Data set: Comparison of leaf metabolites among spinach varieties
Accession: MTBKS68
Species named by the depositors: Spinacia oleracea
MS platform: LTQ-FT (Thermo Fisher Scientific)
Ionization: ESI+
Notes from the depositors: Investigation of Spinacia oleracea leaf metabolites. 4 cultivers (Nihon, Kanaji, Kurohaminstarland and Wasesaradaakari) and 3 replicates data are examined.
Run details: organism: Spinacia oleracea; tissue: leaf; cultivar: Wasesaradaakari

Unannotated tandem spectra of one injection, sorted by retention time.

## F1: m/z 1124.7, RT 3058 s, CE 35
<995.7, 46>
<1066.5, 1000>
<1106.6, 264>

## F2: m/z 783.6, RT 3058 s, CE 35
<462.4, 381>
<502.5, 623>
<503.4, 1000>
<505.3, 705>
<519.3, 349>
<522.4, 276>
<577.2, 428>
<642.3, 342>
<643.7, 289>
<651.0, 340>

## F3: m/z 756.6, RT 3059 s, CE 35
<309.1, 140>
<317.4, 126>
<500.3, 1000>
<501.4, 215>
<518.2, 175>
<601.4, 325>
<615.6, 108>
<738.6, 143>
<739.6, 194>
<740.7, 388>

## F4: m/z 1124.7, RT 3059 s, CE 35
<995.6, 61>
<1066.5, 1000>
<1106.6, 236>

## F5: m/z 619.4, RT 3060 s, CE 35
<221.4, 379>
<352.3, 207>
<353.3, 493>
<407.4, 302>
<526.3, 225>
<527.3, 343>
<539.4, 1000>
<583.4, 553>
<600.8, 273>
<601.5, 954>

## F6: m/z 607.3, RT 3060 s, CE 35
<395.2, 190>
<547.2, 1000>
<548.4, 135>
<575.2, 59>

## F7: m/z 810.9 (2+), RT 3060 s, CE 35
<666.0, 149>
<679.8, 316>
<680.4, 247>
<722.6, 182>
<736.6, 1000>
<787.8, 90>
<793.1, 83>
<1164.5, 174>
<1165.5, 100>
<1221.5, 89>

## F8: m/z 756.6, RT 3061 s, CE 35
<478.3, 625>
<496.4, 417>
<500.5, 995>
<502.3, 218>
<573.4, 374>
<600.1, 278>
<601.6, 1000>
<615.7, 464>
<739.6, 505>
<740.6, 276>

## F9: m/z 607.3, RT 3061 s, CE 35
<395.2, 96>
<547.3, 1000>
<548.3, 161>
<575.3, 52>

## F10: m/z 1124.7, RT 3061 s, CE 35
<995.6, 79>
<1038.4, 48>
<1065.8, 119>
<1066.6, 1000>
<1106.6, 263>

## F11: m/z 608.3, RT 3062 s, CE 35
<396.2, 49>
<547.3, 592>
<548.3, 1000>
<549.2, 106>
<576.3, 65>

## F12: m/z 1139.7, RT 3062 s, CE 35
<1010.7, 46>
<1081.5, 1000>
<1121.5, 400>
